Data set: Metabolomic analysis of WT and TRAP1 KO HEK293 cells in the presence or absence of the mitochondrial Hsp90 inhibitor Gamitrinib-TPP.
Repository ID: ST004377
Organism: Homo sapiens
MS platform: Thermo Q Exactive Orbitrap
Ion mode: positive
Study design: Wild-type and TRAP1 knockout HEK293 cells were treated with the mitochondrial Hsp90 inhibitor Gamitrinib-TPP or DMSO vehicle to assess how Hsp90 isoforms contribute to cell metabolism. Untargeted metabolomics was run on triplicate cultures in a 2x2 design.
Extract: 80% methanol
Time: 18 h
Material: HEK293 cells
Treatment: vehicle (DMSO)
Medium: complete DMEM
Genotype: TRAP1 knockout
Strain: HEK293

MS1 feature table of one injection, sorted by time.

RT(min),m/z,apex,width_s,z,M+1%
2.07,362.290,2.8e4,6,-,-
2.07,742.536,2.4e4,5,-,-
2.07,86.951,2.4e4,10,-,-
2.07,187.096,2.3e4,14,-,-
2.07,87.175,1.4e4,6,-,-
2.09,387.193,2.4e5,11,1,25
2.09,324.201,1.7e5,12,-,-
2.09,354.267,1.6e5,12,-,-
2.09,772.584,1.5e5,14,1,55
2.09,135.080,1.3e5,12,-,-
2.09,310.259,1.1e5,12,-,-
2.09,768.588,9.8e4,12,1,44
2.09,368.228,7.2e4,11,-,-
2.09,766.535,7.2e4,14,1,41
2.09,460.269,6.9e4,14,-,-
2.09,488.300,6.4e4,11,1,34
2.09,458.234,6.3e4,11,-,-
2.09,794.568,5.9e4,14,1,54
2.09,352.233,5.2e4,10,-,-
2.09,263.149,4.5e4,9,-,-
2.09,718.572,4.5e4,11,-,-
2.09,165.091,4.2e4,15,-,-
2.09,752.517,4.1e4,12,-,-
2.09,750.541,4.0e4,16,-,-
2.09,390.321,4.0e4,10,-,-
2.09,81.393,3.9e4,11,-,-
2.09,902.575,3.8e4,11,-,-
2.09,770.603,3.7e4,9,-,-
2.09,752.557,3.7e4,15,-,-
2.09,796.582,3.5e4,16,-,-
2.09,778.536,3.5e4,14,-,-
2.09,410.348,3.4e4,14,-,-
2.09,474.285,3.2e4,10,-,-
2.09,728.521,3.2e4,11,-,-
2.09,716.557,2.9e4,14,-,-
2.09,502.280,2.7e4,9,-,-
2.09,678.506,2.7e4,14,-,-
2.09,854.568,2.7e4,6,-,-
2.09,424.363,2.5e4,15,-,-
2.09,211.144,2.2e4,24,-,-
2.11,387.180,1.1e5,11,-,-
2.11,404.219,1.1e5,12,1,32
2.11,768.552,8.5e4,14,1,45
2.11,256.190,4.3e4,11,-,-
2.11,370.280,4.0e4,11,-,-
2.13,404.206,1.6e5,12,1,22
2.13,280.175,6.5e4,12,-,-
2.13,777.582,2.5e4,11,-,-
2.13,313.212,2.2e4,13,-,-
2.13,412.253,2.1e4,9,-,-
2.13,838.627,2.0e4,9,-,-
2.13,352.321,2.0e4,5,-,-
2.13,355.063,1.7e4,10,-,-
2.15,284.185,1.5e5,12,1,23
2.15,356.264,3.8e4,11,-,-
2.15,260.185,2.3e4,11,-,-
2.15,228.232,2.2e4,290,-,-
2.15,198.185,1.7e4,27,-,-
2.17,84.057,3.1e4,18,-,-
2.17,188.176,1.9e4,27,-,-
2.17,153.052,1.8e4,22,-,-
2.17,166.117,1.8e4,232,-,-
2.17,762.528,1.7e4,10,-,-
2.17,148.060,1.7e4,55,-,-
2.19,703.574,1.6e5,17,1,44
2.19,701.559,7.4e4,17,1,41
2.19,312.238,6.0e4,10,-,-
2.19,309.227,3.6e4,14,-,-
2.19,326.254,3.5e4,18,-,-
2.19,219.187,2.5e4,6,-,-
2.19,164.136,2.3e4,9,-,-
2.19,295.211,2.3e4,10,-,-
2.19,186.185,2.2e4,139,-,-
2.19,466.175,1.6e4,9,-,-
2.19,246.243,1.6e4,66,-,-
2.19,153.091,1.5e4,51,-,-
2.21,298.222,1.8e5,11,1,18
2.21,316.212,8.4e4,14,1,23
2.21,342.248,4.0e4,11,-,-
2.21,252.159,3.2e4,13,-,-
2.21,281.196,3.1e4,12,-,-
2.21,123.080,2.9e4,18,-,-
2.21,268.212,2.7e4,11,-,-
2.21,192.138,1.9e4,17,-,-
2.21,394.352,1.7e4,10,-,-
2.23,675.542,2.9e4,17,1,47
2.23,225.196,2.7e4,15,-,-
2.23,224.186,2.5e4,9,-,-
2.23,330.264,2.2e4,12,-,-
2.23,202.123,1.8e4,304,-,-
2.23,165.077,1.6e4,63,-,-
2.25,237.169,1.2e5,12,1,13
2.25,254.196,9.2e4,10,-,-
2.25,251.185,7.5e4,13,-,-
2.25,250.178,5.3e4,25,-,-
2.25,207.159,5.1e4,12,-,-
2.25,304.284,1.7e4,14,-,-
2.25,194.092,1.4e4,231,-,-
2.27,152.071,3.4e4,12,-,-
2.27,178.035,2.9e4,10,-,-
